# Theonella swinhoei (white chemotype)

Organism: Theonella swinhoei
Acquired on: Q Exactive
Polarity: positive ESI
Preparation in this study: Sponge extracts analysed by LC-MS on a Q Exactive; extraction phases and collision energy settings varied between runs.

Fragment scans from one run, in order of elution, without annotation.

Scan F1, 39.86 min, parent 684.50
MZ	157.1225	175.1330	195.0839	208.1331	227.2001	233.1746	261.2211	291.2156	358.1960	359.0275	389.1599	416.1472	457.2644	458.2671
I(rel)	217	523	511	91	79	287	82	84	125	130	328	261	999	300

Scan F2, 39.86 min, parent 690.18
MZ	149.0235	157.1224	159.1382	173.1180	175.1329	176.1364	233.1746	234.1777	251.1852	285.0097	291.2162	299.0632	355.0703	359.0275
I(rel)	85	335	80	53	999	84	403	47	50	55	85	59	92	50

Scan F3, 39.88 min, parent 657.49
MZ	149.0233	157.1223	167.0338	175.1329	195.0838	227.2004	228.2040	233.1746	358.1954	389.1599	390.1659	430.2169	431.2201	462.1891
I(rel)	999	171	143	420	778	534	166	187	561	561	397	584	178	463

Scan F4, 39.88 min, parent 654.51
MZ	171.1380	172.1412	175.1330	195.0838	227.2005	228.2038	229.2066	389.1594
I(rel)	788	107	29	27	999	207	22	23

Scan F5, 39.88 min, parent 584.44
MZ	175.1330	227.2005	228.2038	233.1746	282.2789	283.2610	304.2607	305.2644	311.2942	368.3521	369.3557	389.1601	416.1472	417.1501
I(rel)	110	999	165	52	29	31	293	44	39	142	51	56	180	55

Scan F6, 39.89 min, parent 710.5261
MZ	233.1746	234.1779	251.1853	285.0093	291.2163	299.0611	307.2630	309.2268	349.2580	355.0697	359.0279	367.2691	592.4386	621.4185
I(rel)	999	147	96	125	250	92	94	103	110	211	132	96	118	80

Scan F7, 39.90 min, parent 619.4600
MZ	175.1330	176.1363	184.0732	227.2008	233.1745	285.0093	291.2159	299.0619	307.2625	339.2852	355.0688	356.0708	359.0286	367.2687
I(rel)	999	111	92	76	508	126	130	123	145	73	161	74	127	79

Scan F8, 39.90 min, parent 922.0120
MZ	233.1746	234.1778	259.1685	285.0095	291.2167	299.0611	307.2625	311.2942	312.2964	355.0696	356.0694	359.0280	363.9398	592.4395
I(rel)	999	142	137	319	255	249	237	241	161	587	170	313	140	215

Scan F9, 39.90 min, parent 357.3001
MZ	57.0708	61.0292	69.0707	71.0863	81.0705	83.0861	95.0861	97.1017	101.0602	109.1016	111.0444	111.1171	129.0548	147.0652
I(rel)	389	181	349	347	220	345	254	322	478	170	653	155	999	233

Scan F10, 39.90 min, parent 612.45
MZ	171.1380	172.1414	175.1330	227.2005	228.2038	229.2065	247.2420	265.2523	282.2789	284.2946	285.0094	299.0612	355.0696	356.0706
I(rel)	363	226	259	999	420	153	226	168	386	229	465	200	342	149

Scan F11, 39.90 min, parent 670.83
MZ	149.0233	157.1223	159.1380	167.0341	175.1329	227.2004	233.1747	283.2627	285.0094	299.0609	355.0697	356.0704	359.0285	360.0269
I(rel)	386	223	54	50	481	999	201	50	168	129	211	68	145	56

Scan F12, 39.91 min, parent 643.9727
MZ	227.1999	233.1746	255.2317	261.2212	262.2247	282.2797	283.2618	284.2946	285.0093	291.2165	299.0615	307.2631	355.0699	359.0276
I(rel)	255	834	241	999	223	218	334	292	313	245	278	303	490	254

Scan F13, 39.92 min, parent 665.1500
MZ	157.1224	159.1375	171.1379	175.1329	176.1365	227.2007	233.1744	285.0093	299.0618	307.2627	355.0689	359.0280	501.0199	502.0190
I(rel)	397	87	79	999	115	111	435	175	155	112	168	351	138	81

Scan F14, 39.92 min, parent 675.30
MZ	149.0233	175.1329	195.0838	227.2003	233.1747	358.1956	381.0277	389.1599	390.1666	406.1260	430.2168	431.2205	462.1890	463.1917
I(rel)	295	353	473	157	168	503	276	338	303	150	999	334	772	286

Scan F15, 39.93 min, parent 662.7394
MZ	233.1745	284.2946	285.0093	291.2160	299.0613	307.2624	313.2732	355.0695	359.0282	363.9395	379.2782	501.0183	649.0566	650.0573
I(rel)	999	407	219	219	178	235	217	397	272	248	133	232	254	131

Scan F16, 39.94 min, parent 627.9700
MZ	175.1329	223.0636	225.0427	227.2005	228.2039	285.0095	286.0097	299.0615	300.0620	355.0697	356.0702	357.0677	359.0280	360.0287
I(rel)	146	399	246	781	111	807	195	519	134	999	330	154	417	142

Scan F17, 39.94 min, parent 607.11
MZ	171.1378	172.1411	175.1329	199.1691	227.2003	228.2036
I(rel)	787	62	20	129	999	105

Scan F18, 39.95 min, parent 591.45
MZ	157.1220	171.1379	172.1413	175.1329	179.0639	199.1692	227.2004	228.2038	285.0091	299.0609	310.3103	355.0682
I(rel)	25	776	89	47	22	122	999	170	55	22	30	26

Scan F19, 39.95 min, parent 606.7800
MZ	171.1380	175.1328	199.1693	227.2005
I(rel)	743	23	126	999

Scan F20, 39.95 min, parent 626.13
MZ	133.0860	157.1224	167.0555	175.1329	223.0636	225.0429	227.2004	233.1745	268.9783	283.2617	285.0094	299.0614	355.0696	359.0280
I(rel)	62	87	68	217	335	202	779	77	80	92	712	491	999	448

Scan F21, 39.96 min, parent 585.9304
MZ	175.1329	199.1691	227.2004	228.2038	233.1744	264.0652	299.0613	304.2607	305.2653	307.2624	362.1387	416.1466	417.1508	418.1441
I(rel)	208	34	999	190	89	29	30	169	30	27	38	34	52	30

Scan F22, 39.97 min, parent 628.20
MZ	175.1329	223.0636	225.0426	227.2004	228.2038	285.0094	286.0096	299.0614	300.0619	355.0696	356.0701	357.0678	359.0280	360.0284
I(rel)	163	413	242	850	137	829	197	534	151	999	358	174	421	131

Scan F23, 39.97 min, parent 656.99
MZ	149.0233	157.1223	175.1329	195.0838	227.2004	228.2038	233.1745	358.1954	389.1597	390.1659	430.2171	431.2204	462.1888	463.1920
I(rel)	839	284	695	999	910	245	287	743	684	528	737	200	609	203

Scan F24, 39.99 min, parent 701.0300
MZ	157.1223	159.1380	175.1329	176.1367	195.0840	227.2007	233.1747	261.2208	291.2159	358.1961	389.1600	416.1474	457.2642	458.2677
I(rel)	321	66	763	72	311	217	362	163	74	88	243	145	999	330

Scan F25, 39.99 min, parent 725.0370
MZ	227.2005	233.1747	234.1783	251.1850	285.0095	291.2160	299.0615	307.2633	309.2268	349.2582	355.0697	356.0710	359.0282	367.2684
I(rel)	274	999	158	117	215	284	180	201	107	112	340	126	286	115

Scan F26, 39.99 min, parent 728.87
MZ	157.1225	175.1330	199.1693	227.2005	233.1748	285.0096	291.2165	299.0616	301.1415	307.2633	323.1483	355.0696	359.0281	379.2116
I(rel)	364	999	197	186	521	127	141	130	114	136	171	155	230	122

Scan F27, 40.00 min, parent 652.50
MZ	157.1222	171.1380	172.1412	175.1329	199.1694	227.2005	228.2039	233.1745	255.2313
I(rel)	28	759	82	76	38	999	156	35	30

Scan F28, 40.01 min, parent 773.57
MZ	167.0340	175.1330	227.2006	233.1749	285.0096	299.0615	301.1423	307.2630	313.2736	355.0694	356.0696	359.0286	360.0295	457.2636
I(rel)	154	999	251	387	388	279	126	531	159	425	146	378	137	141

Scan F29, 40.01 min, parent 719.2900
MZ	149.0234	157.1224	159.1381	175.1330	176.1364	184.0733	227.2005	228.2041	233.1747	285.0094	291.2165	355.0696	359.0283	679.4603
I(rel)	132	343	95	999	95	104	270	99	504	94	136	120	109	83

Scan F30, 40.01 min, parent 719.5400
MZ	149.0235	157.1224	159.1380	175.1330	176.1363	184.0733	227.2005	228.2040	233.1747	285.0095	291.2164	355.0697	359.0283	679.4605
I(rel)	147	339	85	999	103	104	191	99	471	96	112	117	110	86

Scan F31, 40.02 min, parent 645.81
MZ	149.0234	157.1223	175.1330	176.1364	233.1747	261.2214	283.2626	284.2944	285.0096	299.0615	307.2629	355.0693	359.0281	362.1396
I(rel)	166	392	999	103	396	464	257	120	210	192	169	196	187	104

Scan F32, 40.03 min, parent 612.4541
MZ	157.1224	171.1380	172.1413	175.1330	227.2006	228.2040	229.2066	233.1749	282.2790	284.2945	285.0095	299.0614	355.0696	356.0705
I(rel)	133	241	154	283	999	325	139	125	153	201	343	177	268	124

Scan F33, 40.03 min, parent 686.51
MZ	149.0231	157.1224	175.1330	195.0839	196.0866	233.1746	355.0704	358.1954	359.0296	389.1605	416.1477	457.2642	458.2669	459.2657
I(rel)	141	272	681	691	114	285	128	159	127	345	299	999	449	164

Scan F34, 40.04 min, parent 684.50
MZ	157.1225	175.1330	195.0838	208.1338	233.1747	240.1051	296.1676	358.1958	389.1602	416.1475	417.1500	457.2641	458.2671	459.2647
I(rel)	112	323	592	91	179	97	105	139	322	303	92	999	320	89

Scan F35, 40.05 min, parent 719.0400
MZ	149.0233	157.1223	159.1379	175.1329	176.1363	184.0734	227.2004	228.2038	233.1746	291.2163	355.0695	359.0279	621.4189	679.4597
I(rel)	139	348	93	999	94	113	368	100	510	125	108	97	91	99

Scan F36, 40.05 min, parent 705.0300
MZ	157.1223	159.1380	175.1329	176.1364	233.1746	261.2212	291.2160	355.0695	363.9401	411.1417	457.2625	458.2679	459.2658	511.2177
I(rel)	354	81	999	108	413	88	107	95	136	169	117	123	77	282

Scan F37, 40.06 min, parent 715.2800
MZ	157.1224	159.1380	173.1174	175.1329	176.1364	227.2004	228.2038	233.1746	234.1782	291.2165	349.2571	359.0277	367.2696	679.4576
I(rel)	386	90	62	999	94	624	81	534	75	111	67	69	60	73

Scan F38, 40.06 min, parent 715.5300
MZ	157.1223	159.1381	175.1329	176.1364	227.2004	228.2041	233.1746	291.2168	359.0288	447.2921	505.3357	563.3780	621.4197	679.4605
I(rel)	359	105	999	102	741	86	459	121	89	63	70	73	68	92

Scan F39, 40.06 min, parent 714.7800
MZ	157.1224	159.1378	173.1172	175.1329	176.1366	227.2005	233.1748	234.1782	291.2157	309.2269	355.0684	359.0292	621.4160	679.4603
I(rel)	366	93	67	999	109	589	495	74	103	67	70	95	76	67

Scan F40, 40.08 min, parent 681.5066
MZ	195.0839	227.2005	233.1747	291.2161	301.1406	353.2658	355.0695	359.0281	389.1600	416.1469	456.2562	457.2643	484.1711	485.1741
I(rel)	263	144	306	81	85	112	104	130	317	176	126	999	166	94

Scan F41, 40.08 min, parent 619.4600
MZ	175.1329	176.1361	233.1744	264.0644	285.0085	291.2158	299.0615	307.2631	309.2280	310.3102	355.0692	359.0274	362.1366	563.3746
I(rel)	999	110	475	78	157	100	116	122	99	114	195	187	86	74

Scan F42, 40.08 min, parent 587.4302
MZ	133.0861	157.1225	175.1329	176.1362	179.0635	199.1694	227.2004	228.2039	233.1747	264.0654	285.0100	304.0963	355.0692	362.1386
I(rel)	292	436	999	105	296	170	826	715	314	217	132	180	120	233

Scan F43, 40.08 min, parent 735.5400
MZ	227.2001	233.1747	264.0647	285.0103	291.2158	299.0613	307.2620	323.2573	355.0690	356.0690	359.0279	360.0281	362.1371	363.9403
I(rel)	528	999	202	353	301	427	415	175	671	208	696	211	182	177

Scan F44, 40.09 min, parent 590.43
MZ	133.0862	157.1221	171.1378	172.1411	175.1329	199.1690	227.2003	228.2037	310.3101
I(rel)	21	23	741	72	51	145	999	116	21

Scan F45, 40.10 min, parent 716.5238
MZ	227.2005	228.2039	233.1746	234.1778	285.0091	291.2157	299.0615	307.2626	355.0701	359.0270	505.3321	621.4186	672.3175	679.4564
I(rel)	999	155	943	119	100	230	97	123	182	126	101	131	207	126

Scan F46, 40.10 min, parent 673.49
MZ	149.0234	175.1329	195.0839	200.9497	227.2005	358.1956	381.0285	389.1596	390.1667	406.1267	430.2171	431.2203	462.1890	463.1923
I(rel)	199	179	443	141	492	440	257	316	238	151	999	249	820	207

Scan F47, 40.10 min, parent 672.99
MZ	175.1329	195.0838	227.2004	357.1873	358.1953	381.0278	389.1601	390.1665	406.1267	430.2169	431.2202	437.0901	462.1890	463.1919
I(rel)	168	439	373	109	435	271	319	223	166	999	208	149	799	188

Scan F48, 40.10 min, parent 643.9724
MZ	227.2008	233.1744	255.2318	261.2210	283.2622	284.2939	285.0093	291.2147	299.0615	307.2632	355.0694	356.0697	359.0275	362.1374
I(rel)	259	999	304	635	381	273	344	196	327	246	415	167	333	162

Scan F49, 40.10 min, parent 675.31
MZ	175.1329	195.0838	227.2004	233.1747	358.1956	359.1989	381.0277	389.1599	390.1667	406.1264	430.2170	431.2202	462.1889	463.1919
I(rel)	267	531	162	146	487	147	228	337	311	168	999	350	772	275

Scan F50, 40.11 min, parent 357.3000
MZ	57.0707	69.0706	71.0863	81.0705	83.0861	95.0861	97.1017	101.0602	109.1015	111.0444	111.1171	121.1014	129.0548	147.0651
I(rel)	399	387	388	272	365	311	403	466	221	619	163	183	999	221

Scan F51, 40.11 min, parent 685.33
MZ	157.1223	175.1328	195.0839	233.1744	240.1056	296.1679	358.1965	359.0289	389.1596	416.1469	417.1493	457.2642	458.2677	459.2634
I(rel)	129	329	561	179	109	109	124	113	320	292	121	999	389	116

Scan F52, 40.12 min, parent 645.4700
MZ	149.0233	157.1224	175.1329	233.1744	261.2209	264.0654	283.2629	284.2945	285.0096	299.0613	307.2625	355.0696	359.0275	362.1390
I(rel)	131	418	999	356	304	143	231	137	187	201	159	207	222	123

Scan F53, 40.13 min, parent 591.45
MZ	157.1223	171.1379	172.1413	175.1328	199.1692	200.1729	227.2004	228.2038	233.1744	285.0090	310.3111	355.0697
I(rel)	27	755	87	52	151	21	999	154	23	41	24	24

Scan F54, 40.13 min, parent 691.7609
MZ	227.1999	233.1746	234.1778	251.1849	283.2629	285.0095	291.2163	299.0620	307.2628	309.2269	355.0693	356.0696	359.0276	367.2683
I(rel)	114	999	142	105	154	183	239	116	126	114	305	109	193	134

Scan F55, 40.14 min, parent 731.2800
MZ	157.1224	175.1330	176.1364	227.2004	233.1747	285.0097	291.2163	299.0614	307.2629	323.1482	355.0698	359.0281	379.2112	679.4604
I(rel)	338	999	92	154	528	161	125	98	138	215	191	164	131	103

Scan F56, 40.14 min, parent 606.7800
MZ	171.1380	199.1693	227.2005
I(rel)	801	157	999

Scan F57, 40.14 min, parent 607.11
MZ	171.1379	172.1412	199.1692	227.2004	228.2038
I(rel)	791	55	158	999	95

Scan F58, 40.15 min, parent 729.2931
MZ	227.2004	233.1746	234.1782	291.2164	299.0609	301.1410	307.2629	323.1484	349.2576	355.0696	359.0280	379.2115	621.4174	679.4584
I(rel)	245	999	137	282	121	172	170	276	135	205	200	213	123	121

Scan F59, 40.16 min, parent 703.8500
MZ	157.1224	175.1329	195.0839	227.2003	233.1747	261.2210	363.9402	389.1601	416.1471	429.2330	457.2644	458.2677	459.2650	511.2179
I(rel)	300	836	341	184	348	210	203	249	626	338	999	530	176	251

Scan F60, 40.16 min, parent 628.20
MZ	175.1330	223.0637	225.0428	227.2005	228.2040	285.0096	286.0100	299.0616	300.0620	355.0699	356.0704	357.0680	359.0282	360.0287
I(rel)	184	328	206	999	165	699	167	452	118	870	280	139	376	118

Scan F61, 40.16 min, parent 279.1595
MZ	57.0707	69.0706	81.0705	83.0861	90.9482	118.9429	136.9532	149.0233	150.0266	160.9895	177.0051	179.0001	180.0026	226.8934
I(rel)	130	48	42	41	73	539	392	848	80	509	46	999	64	44

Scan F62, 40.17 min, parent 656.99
MZ	149.0234	157.1224	175.1331	193.0683	195.0839	227.2005	233.1748	358.1957	389.1599	390.1659	430.2173	431.2204	462.1891	463.1926
I(rel)	304	189	432	194	999	659	214	720	796	501	727	201	624	184

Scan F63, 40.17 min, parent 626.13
MZ	133.0860	157.1223	167.0555	175.1329	223.0636	225.0428	227.2004	233.1744	268.9781	283.2616	285.0094	299.0617	355.0695	359.0280
I(rel)	76	120	66	273	284	174	999	104	67	71	632	408	864	370

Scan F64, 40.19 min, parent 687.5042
MZ	195.0841	233.1747	261.2216	299.0612	355.0696	359.0282	389.1599	390.1620	416.1468	417.1507	429.2329	457.2650	458.2673	459.2663
I(rel)	478	852	213	225	358	361	231	222	999	347	576	860	930	478

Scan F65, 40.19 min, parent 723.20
MZ	157.1224	159.1380	173.1176	175.1329	176.1363	197.1537	227.2005	233.1746	234.1779	285.0097	291.2159	309.2264	355.0694	359.0283
I(rel)	374	90	54	999	83	85	216	481	54	50	112	51	62	76

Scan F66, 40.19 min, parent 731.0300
MZ	157.1224	159.1381	175.1329	176.1364	227.2004	233.1747	285.0094	291.2165	299.0613	307.2630	323.1484	355.0699	359.0280	379.2112
I(rel)	349	93	999	108	117	544	122	133	87	119	252	150	144	179

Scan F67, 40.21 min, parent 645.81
MZ	149.0232	157.1223	175.1329	233.1742	261.2214	264.0654	283.2626	284.2949	285.0095	299.0616	307.2620	355.0701	359.0282	362.1387
I(rel)	175	423	999	341	248	147	156	180	217	183	161	208	251	124

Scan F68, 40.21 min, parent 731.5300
MZ	157.1224	159.1380	175.1329	176.1363	233.1747	285.0095	291.2163	299.0612	307.2631	323.1486	355.0694	359.0281	379.2114	679.4603
I(rel)	308	86	999	98	571	87	149	74	79	181	94	89	127	73

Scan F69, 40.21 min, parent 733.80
MZ	157.1223	159.1380	175.1329	176.1366	233.1746	285.0086	291.2162	299.0614	307.2628	355.0691	359.0284	505.3368	563.3751	679.4587
I(rel)	350	90	999	96	486	67	128	71	77	79	124	70	71	78

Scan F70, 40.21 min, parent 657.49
MZ	149.0234	157.1223	175.1329	193.0682	195.0839	227.2005	358.1956	359.1989	389.1600	390.1662	430.2171	431.2207	462.1890	463.1920
I(rel)	378	175	442	175	999	583	740	184	724	536	734	227	569	190

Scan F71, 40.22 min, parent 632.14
MZ	157.1223	175.1329	227.2005	233.1746	285.0092	286.0094	287.0071	299.0614	301.0592	355.0697	356.0701	357.0678	359.0275	361.0264
I(rel)	423	999	369	420	519	248	381	384	250	544	314	575	269	279

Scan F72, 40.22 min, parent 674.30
MZ	149.0235	195.0839	227.2005	357.1882	358.1956	381.0280	389.1601	390.1669	406.1263	430.2171	431.2202	437.0908	462.1891	463.1923
I(rel)	132	447	287	132	450	236	311	298	164	999	286	140	774	253

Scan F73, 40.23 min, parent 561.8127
MZ	199.1693	227.2005	233.1747	247.2420	265.2523	282.2789	284.2943	291.2152	309.2780	321.1838	479.8218	547.3243
I(rel)	442	999	98	41	44	102	54	28	23	29	31	47

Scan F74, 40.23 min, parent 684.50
MZ	149.0234	157.1224	175.1329	195.0839	233.1747	296.1679	358.1955	359.0284	389.1602	390.1635	416.1472	417.1512	457.2645	458.2673
I(rel)	108	159	470	586	213	110	119	150	327	105	288	100	999	332

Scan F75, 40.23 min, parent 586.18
MZ	133.0861	157.1223	175.1329	176.1364	199.1694	227.2005	228.2038	233.1745	264.0653	284.2939	304.0966	362.1387	368.3523	369.3553
I(rel)	60	122	314	32	32	999	183	125	38	31	43	45	27	60

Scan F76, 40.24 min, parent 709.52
MZ	157.1224	159.1381	175.1329	176.1362	185.1537	199.1693	227.2005	233.1746	234.1780	284.2946	291.2163	340.3209	355.0698	359.0281
I(rel)	350	103	999	106	91	84	145	480	71	167	107	160	66	77

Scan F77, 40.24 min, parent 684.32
MZ	149.0234	157.1223	175.1330	195.0838	227.2001	233.1747	261.2211	285.0095	358.1957	359.0283	389.1600	416.1470	457.2641	458.2671
I(rel)	155	194	472	527	116	227	107	102	138	200	322	259	999	297

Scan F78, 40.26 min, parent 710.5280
MZ	199.1692	227.2003	233.1746	234.1779	251.1853	284.2946	291.2162	307.2628	309.2266	340.3208	349.2581	355.0697	359.0280	367.2693
I(rel)	127	228	999	145	91	389	250	106	90	224	111	169	107	97

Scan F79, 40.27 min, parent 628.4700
MZ	175.1329	223.0636	225.0426	227.2005	228.2039	285.0095	286.0096	299.0614	300.0623	355.0698	356.0703	357.0677	359.0280	360.0286
I(rel)	152	310	158	999	178	530	135	343	92	923	314	179	337	113

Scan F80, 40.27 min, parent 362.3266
MZ	57.0708	67.0550	69.0707	71.0863	81.0705	83.0862	85.1018	95.0861	97.1017	109.1016	123.1171	129.0184	149.0234	327.2890
I(rel)	937	190	244	999	469	434	644	788	388	456	279	160	228	376

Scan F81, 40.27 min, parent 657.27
MZ	149.0234	175.1329	193.0684	195.0838	227.2004	233.1746	358.1956	359.1988	389.1600	390.1661	430.2171	431.2202	462.1891	463.1923
I(rel)	250	411	186	999	513	185	704	175	724	499	732	215	577	193

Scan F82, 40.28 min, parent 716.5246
MZ	227.2003	228.2039	233.1746	234.1785	285.0091	291.2167	307.2619	309.2267	349.2570	355.0689	359.0267	367.2678	425.3091	672.3179
I(rel)	999	136	885	109	98	226	134	101	101	145	95	113	104	146

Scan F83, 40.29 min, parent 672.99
MZ	195.0839	200.9497	227.2004	357.1877	358.1956	381.0280	389.1600	390.1665	406.1263	430.2170	431.2202	437.0907	462.1890	463.1922
I(rel)	388	114	256	110	400	246	294	243	136	999	208	168	838	182

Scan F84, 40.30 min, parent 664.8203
MZ	149.0233	157.1224	175.1330	176.1365	227.2004	233.1747	285.0096	291.2162	299.0611	307.2623	334.1646	335.1667	355.0697	359.0284
I(rel)	166	416	999	104	117	476	176	97	154	133	129	179	157	393

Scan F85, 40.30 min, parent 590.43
MZ	157.1225	171.1380	172.1413	175.1330	199.1694	227.2005	228.2039	233.1747
I(rel)	31	759	62	73	50	999	109	29

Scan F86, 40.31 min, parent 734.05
MZ	157.1224	159.1380	175.1329	176.1363	233.1747	234.1780	251.1850	285.0093	291.2164	307.2629	355.0694	359.0279	621.4187	679.4593
I(rel)	361	88	999	104	492	68	56	62	125	66	69	97	60	68

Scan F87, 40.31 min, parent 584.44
MZ	123.1171	133.0861	157.1224	175.1330	227.2006	228.2039	233.1747	264.0655	283.2628	311.2943	312.2975	368.3521	369.3556	370.3598
I(rel)	72	43	87	216	999	166	76	30	26	165	48	500	165	29

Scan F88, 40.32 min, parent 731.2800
MZ	157.1223	159.1379	175.1329	176.1363	233.1746	285.0094	291.2165	299.0619	307.2628	323.1485	355.0694	359.0279	379.2118	679.4592
I(rel)	369	91	999	102	475	123	107	84	159	148	120	111	98	82

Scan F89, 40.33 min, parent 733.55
MZ	157.1224	159.1382	173.1174	175.1330	176.1364	233.1746	234.1781	285.0090	291.2165	307.2626	355.0698	359.0284	621.4169	679.4589
I(rel)	355	84	54	999	92	470	56	60	116	67	63	76	56	84

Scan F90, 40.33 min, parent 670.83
MZ	149.0234	157.1224	175.1330	227.2005	233.1747	283.2630	284.2946	285.0094	285.2973	299.0611	355.0696	356.0705	359.0281	360.0296
I(rel)	139	133	346	999	134	42	161	131	48	107	162	58	114	53

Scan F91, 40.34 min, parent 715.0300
MZ	157.1224	159.1378	175.1330	176.1363	227.2006	233.1747	234.1780	285.0095	291.2162	307.2627	309.2263	359.0285	430.2166	713.3716
I(rel)	382	77	999	102	742	416	63	56	91	67	60	86	61	60
